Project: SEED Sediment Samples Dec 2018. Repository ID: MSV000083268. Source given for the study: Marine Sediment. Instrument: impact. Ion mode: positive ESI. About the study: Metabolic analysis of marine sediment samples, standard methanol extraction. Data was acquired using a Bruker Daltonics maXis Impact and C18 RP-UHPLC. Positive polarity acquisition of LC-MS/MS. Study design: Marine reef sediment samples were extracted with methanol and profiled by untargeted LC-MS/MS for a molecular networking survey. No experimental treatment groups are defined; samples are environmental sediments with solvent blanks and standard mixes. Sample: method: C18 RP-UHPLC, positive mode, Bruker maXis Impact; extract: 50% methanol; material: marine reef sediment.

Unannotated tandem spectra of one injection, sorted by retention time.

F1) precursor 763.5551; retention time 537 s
m/z | RelativeIntensity %
---: | ---:
158.9650 | 3
200.9524 | 1
216.9207 | 4
218.9199 | 1
226.9509 | 8
294.9426 | 1
310.9337 | 1
352.9137 | 1
420.8824 | 2
730.4821 | 2
730.9897 | 2
731.4948 | 1
739.8057 | 2
740.1407 | 1
740.4704 | 1
763.5542 | 100

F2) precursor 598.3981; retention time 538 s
m/z | RelativeIntensity %
---: | ---:
90.9780 | 4
158.9644 | 6
190.9233 | 6
200.9520 | 34
226.9500 | 5
311.2962 | 3
312.3257 | 6
326.9013 | 3
582.3477 | 3
595.3823 | 4
596.3826 | 11
596.5936 | 6
596.8794 | 4
598.3983 | 100

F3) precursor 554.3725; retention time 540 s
m/z | RelativeIntensity %
---: | ---:
80.9488 | 7
90.9756 | 3
158.9650 | 13
200.9550 | 4
216.9230 | 11
226.9504 | 6
551.6320 | 11
552.3550 | 61
552.6333 | 6
552.8585 | 31
554.3711 | 100

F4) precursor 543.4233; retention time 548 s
m/z | RelativeIntensity %
---: | ---:
158.9675 | 1
184.8916 | 1
200.9523 | 10
226.8742 | 1
226.9518 | 1
252.8769 | 1
256.2620 | 1
294.8628 | 1
311.2913 | 1
543.4235 | 100

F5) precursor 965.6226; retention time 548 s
m/z | RelativeIntensity %
---: | ---:
158.9626 | 13
216.9215 | 3
226.9530 | 18
352.9155 | 3
420.8968 | 3
488.8859 | 5
556.8870 | 7
816.5005 | 4
817.0020 | 5
817.4944 | 3
878.0748 | 2
899.5820 | 5
900.0881 | 4
900.5750 | 6
965.6210 | 100

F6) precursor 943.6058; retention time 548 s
m/z | RelativeIntensity %
---: | ---:
90.9766 | 3
158.9657 | 4
200.9539 | 9
216.9234 | 5
226.9514 | 13
336.9260 | 6
478.8652 | 2
794.4850 | 5
794.9933 | 3
877.5706 | 4
878.0644 | 4
879.0693 | 2
943.6075 | 100

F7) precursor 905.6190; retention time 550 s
m/z | RelativeIntensity %
---: | ---:
90.9779 | 3
158.9633 | 6
200.9508 | 6
216.9212 | 4
218.9212 | 3
226.9512 | 23
227.9505 | 2
336.9247 | 3
362.9233 | 5
378.9102 | 2
430.9131 | 7
498.8315 | 2
498.9013 | 2
566.8848 | 3
834.0408 | 3
877.5646 | 9
878.5824 | 2
901.5953 | 2
905.6192 | 100

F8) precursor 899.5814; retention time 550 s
m/z | RelativeIntensity %
---: | ---:
158.9639 | 7
200.9532 | 3
216.9337 | 3
226.9517 | 14
307.2607 | 2
352.9007 | 4
362.9305 | 2
404.9144 | 2
420.9021 | 4
488.8906 | 4
556.8801 | 3
624.8643 | 3
750.4547 | 7
750.9529 | 5
751.4626 | 5
833.5464 | 2
834.0394 | 2
834.5393 | 2
896.5793 | 2
899.5808 | 100

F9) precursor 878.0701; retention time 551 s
m/z | RelativeIntensity %
---: | ---:
140.0681 | 5
158.9640 | 6
200.9509 | 16
226.9487 | 27
336.9274 | 12
404.9182 | 6
472.9023 | 7
728.4407 | 9
728.9475 | 6
729.4415 | 3
811.5063 | 3
812.0413 | 5
840.5452 | 5
841.5594 | 5
876.2230 | 5
878.0685 | 100

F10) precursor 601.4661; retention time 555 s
m/z | RelativeIntensity %
---: | ---:
64.9756 | 2
158.9664 | 3
190.9252 | 2
200.9519 | 25
216.9269 | 2
226.9504 | 6
326.9003 | 3
336.9266 | 2
352.7993 | 2
598.4036 | 7
598.9041 | 2
599.4071 | 3
601.4648 | 100

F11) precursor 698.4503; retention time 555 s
m/z | RelativeIntensity %
---: | ---:
90.9763 | 3
158.9621 | 4
200.9503 | 3
216.9409 | 1
226.9513 | 13
227.2016 | 4
294.8639 | 2
362.9314 | 2
664.9605 | 2
674.7527 | 1
675.7597 | 2
698.4508 | 100

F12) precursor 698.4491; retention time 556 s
m/z | RelativeIntensity %
---: | ---:
158.9631 | 16
200.9538 | 15
218.9209 | 4
226.9517 | 33
227.9623 | 4
294.8635 | 9
336.9195 | 3
362.9227 | 5
664.4504 | 7
664.9494 | 6
665.4416 | 3
674.7604 | 8
675.0852 | 11
695.4670 | 4
698.4486 | 100

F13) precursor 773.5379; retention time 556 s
m/z | RelativeIntensity %
---: | ---:
90.9772 | 1
158.9641 | 1
200.9524 | 2
216.9229 | 1
226.9518 | 6
294.9372 | 1
310.9281 | 1
336.9301 | 1
362.8512 | 1
362.9261 | 1
368.8831 | 1
430.9153 | 1
676.9377 | 1
773.5391 | 100

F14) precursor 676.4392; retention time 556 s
m/z | RelativeIntensity %
---: | ---:
64.9771 | 1
90.9755 | 1
158.9631 | 1
200.9521 | 13
201.9584 | 1
216.9252 | 1
226.9476 | 1
227.1999 | 3
228.2039 | 1
264.9296 | 1
280.8947 | 1
336.9270 | 3
404.9137 | 1
656.0921 | 1
673.4362 | 1
674.7558 | 5
676.4368 | 100

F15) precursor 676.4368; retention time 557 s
m/z | RelativeIntensity %
---: | ---:
158.9671 | 2
200.9525 | 31
226.9510 | 3
227.1991 | 4
268.9437 | 1
336.9269 | 12
404.9125 | 3
631.3070 | 1
656.4238 | 2
673.6292 | 1
674.7551 | 9
676.4378 | 100

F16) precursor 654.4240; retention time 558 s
m/z | RelativeIntensity %
---: | ---:
158.9639 | 1
174.9538 | 1
200.9520 | 1
216.9250 | 1
226.9498 | 2
227.2017 | 3
252.8731 | 1
312.8420 | 1
336.9297 | 1
378.8205 | 1
404.7487 | 1
654.4257 | 100

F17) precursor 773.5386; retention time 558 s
m/z | RelativeIntensity %
---: | ---:
158.9629 | 11
200.9527 | 27
216.9252 | 9
226.9524 | 100
227.9557 | 5
232.9109 | 7
294.9412 | 7
296.8592 | 5
310.9238 | 6
336.9232 | 7
362.9294 | 14
368.8837 | 8
430.9103 | 14
436.8857 | 7
540.8954 | 5
742.9756 | 5
773.5344 | 92

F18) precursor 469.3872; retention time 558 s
m/z | RelativeIntensity %
---: | ---:
184.8876 | 5
200.9518 | 14
469.3865 | 100

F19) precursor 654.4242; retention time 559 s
m/z | RelativeIntensity %
---: | ---:
158.9650 | 1
174.9525 | 1
184.8870 | 1
200.9542 | 1
216.9218 | 1
226.9503 | 2
227.2025 | 2
229.2082 | 1
252.8779 | 1
320.8696 | 1
326.8964 | 1
380.8184 | 1
394.8817 | 1
554.3304 | 1
654.4232 | 100

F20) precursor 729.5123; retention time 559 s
m/z | RelativeIntensity %
---: | ---:
158.9637 | 2
200.9529 | 2
226.9514 | 2
250.8760 | 1
252.8780 | 2
320.8615 | 2
326.8956 | 1
388.8510 | 2
456.8374 | 1
632.4052 | 1
685.4407 | 1
704.7744 | 2
727.4716 | 2
727.9698 | 2
729.5126 | 100

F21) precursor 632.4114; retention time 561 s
m/z | RelativeIntensity %
---: | ---:
158.9630 | 2
226.9508 | 3
227.2025 | 1
612.0580 | 1
632.4110 | 100

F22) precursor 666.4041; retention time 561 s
m/z | RelativeIntensity %
---: | ---:
158.9655 | 19
199.1678 | 10
200.9510 | 48
226.9521 | 28
227.2027 | 4
311.2950 | 12
312.2971 | 7
326.8966 | 5
336.9274 | 6
359.0278 | 5
394.8855 | 5
430.0867 | 4
495.2577 | 7
632.4133 | 84
632.9141 | 100
633.4163 | 35
633.9218 | 11
645.3981 | 4
663.4277 | 15
664.4396 | 36

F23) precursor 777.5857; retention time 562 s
m/z | RelativeIntensity %
---: | ---:
158.9644 | 14
174.9507 | 4
200.9532 | 19
226.9500 | 13
242.8470 | 4
242.9320 | 3
285.0381 | 3
300.9001 | 4
310.9251 | 8
336.9261 | 5
352.8196 | 3
368.8881 | 10
370.8855 | 4
378.8219 | 6
378.9159 | 6
436.8726 | 4
468.1101 | 5
541.1302 | 4
610.3926 | 3
707.1694 | 4
709.1719 | 7
729.1538 | 3
774.5065 | 30
775.0158 | 34
775.4279 | 3
775.5525 | 100
776.0122 | 5
777.5834 | 50

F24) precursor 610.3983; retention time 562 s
m/z | RelativeIntensity %
---: | ---:
200.9524 | 4
227.1992 | 2
336.9274 | 1
610.3979 | 100

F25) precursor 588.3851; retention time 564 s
m/z | RelativeIntensity %
---: | ---:
227.2005 | 2
588.3846 | 100

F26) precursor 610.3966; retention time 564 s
m/z | RelativeIntensity %
---: | ---:
64.9768 | 5
158.9644 | 5
184.8866 | 3
200.9519 | 100
201.9591 | 4
226.9500 | 9
320.8629 | 4
336.9281 | 5
610.3964 | 59

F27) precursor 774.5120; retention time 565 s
m/z | RelativeIntensity %
---: | ---:
90.9775 | 2
158.9650 | 4
200.9524 | 10
216.9176 | 2
226.8725 | 2
226.9499 | 21
227.9528 | 2
232.9131 | 2
310.9247 | 2
320.8612 | 2
336.9261 | 4
352.9000 | 1
362.9269 | 4
368.8948 | 3
378.9129 | 1
430.9128 | 2
441.2982 | 2
572.8486 | 2
625.3848 | 10
625.8834 | 10
626.3809 | 6
627.3997 | 2
708.4839 | 1
771.5119 | 3
772.0145 | 2
774.5103 | 100

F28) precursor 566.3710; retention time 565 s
m/z | RelativeIntensity %
---: | ---:
158.9640 | 1
226.9507 | 1
227.2017 | 1
566.3716 | 100

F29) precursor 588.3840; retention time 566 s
m/z | RelativeIntensity %
---: | ---:
90.9741 | 2
128.9539 | 2
158.9652 | 3
184.8856 | 4
200.9529 | 8
216.9191 | 7
226.9490 | 3
227.1976 | 4
252.8744 | 8
320.8611 | 3
384.8564 | 3
588.3847 | 100

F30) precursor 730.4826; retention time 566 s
m/z | RelativeIntensity %
---: | ---:
90.9765 | 1
158.9639 | 2
200.9536 | 3
216.9221 | 1
226.9522 | 3
252.8788 | 2
307.2677 | 1
320.8573 | 3
336.9233 | 1
362.9248 | 1
388.8464 | 2
389.8499 | 1
456.8459 | 1
524.8335 | 1
566.3580 | 1
566.8718 | 1
581.2972 | 1
581.3589 | 18
581.8624 | 12
582.3640 | 6
582.8678 | 4
728.0026 | 1
730.4838 | 100

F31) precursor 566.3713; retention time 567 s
m/z | RelativeIntensity %
---: | ---:
90.9742 | 1
158.9642 | 4
159.9677 | 1
226.8780 | 1
226.9518 | 7
227.1993 | 1
294.8638 | 1
566.3707 | 100

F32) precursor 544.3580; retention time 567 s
m/z | RelativeIntensity %
---: | ---:
200.9521 | 1
227.2015 | 1
544.3575 | 100

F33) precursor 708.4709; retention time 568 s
m/z | RelativeIntensity %
---: | ---:
158.9647 | 5
200.9512 | 15
216.9243 | 5
226.9514 | 10
242.8497 | 2
242.9402 | 2
252.8724 | 2
310.8323 | 2
310.9272 | 2
336.9287 | 2
378.9154 | 3
544.8663 | 3
559.3426 | 12
559.8512 | 10
560.3455 | 2
706.4750 | 2
708.4745 | 100

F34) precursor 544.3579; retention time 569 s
m/z | RelativeIntensity %
---: | ---:
90.9765 | 1
158.9625 | 1
184.8876 | 1
200.9518 | 2
216.9190 | 1
226.8758 | 1
226.9530 | 1
227.1998 | 1
294.8692 | 1
320.8612 | 1
544.3577 | 100

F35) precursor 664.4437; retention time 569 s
m/z | RelativeIntensity %
---: | ---:
90.9769 | 2
158.9634 | 7
184.8892 | 2
190.9242 | 1
200.9528 | 14
226.9524 | 14
253.8772 | 2
294.9412 | 3
311.2997 | 3
320.8668 | 4
321.2393 | 2
326.8972 | 2
336.9284 | 2
346.7852 | 2
414.7699 | 2
515.3215 | 17
515.8211 | 18
516.3234 | 6
516.8311 | 1
522.3466 | 2
522.8447 | 1
661.5211 | 2
664.4440 | 100

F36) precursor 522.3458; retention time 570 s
m/z | RelativeIntensity %
---: | ---:
158.9637 | 1
184.8891 | 5
200.9536 | 1
216.9187 | 1
226.9541 | 1
227.2007 | 2
252.8793 | 3
522.3448 | 100

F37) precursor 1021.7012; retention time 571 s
m/z | RelativeIntensity %
---: | ---:
226.9512 | 1
1021.7006 | 100

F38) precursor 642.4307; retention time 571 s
m/z | RelativeIntensity %
---: | ---:
64.9766 | 5
158.9618 | 14
184.8853 | 6
200.9508 | 31
252.8782 | 5
311.2951 | 17
336.9275 | 6
493.3085 | 15
639.1532 | 7
639.3815 | 7
640.4410 | 60
642.4337 | 100

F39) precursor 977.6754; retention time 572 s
m/z | RelativeIntensity %
---: | ---:
977.6751 | 100

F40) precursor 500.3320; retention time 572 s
m/z | RelativeIntensity %
---: | ---:
90.9764 | 20
158.9635 | 56
184.8871 | 14
226.9511 | 38
252.8741 | 14
294.9390 | 2
320.8669 | 2
500.3320 | 100
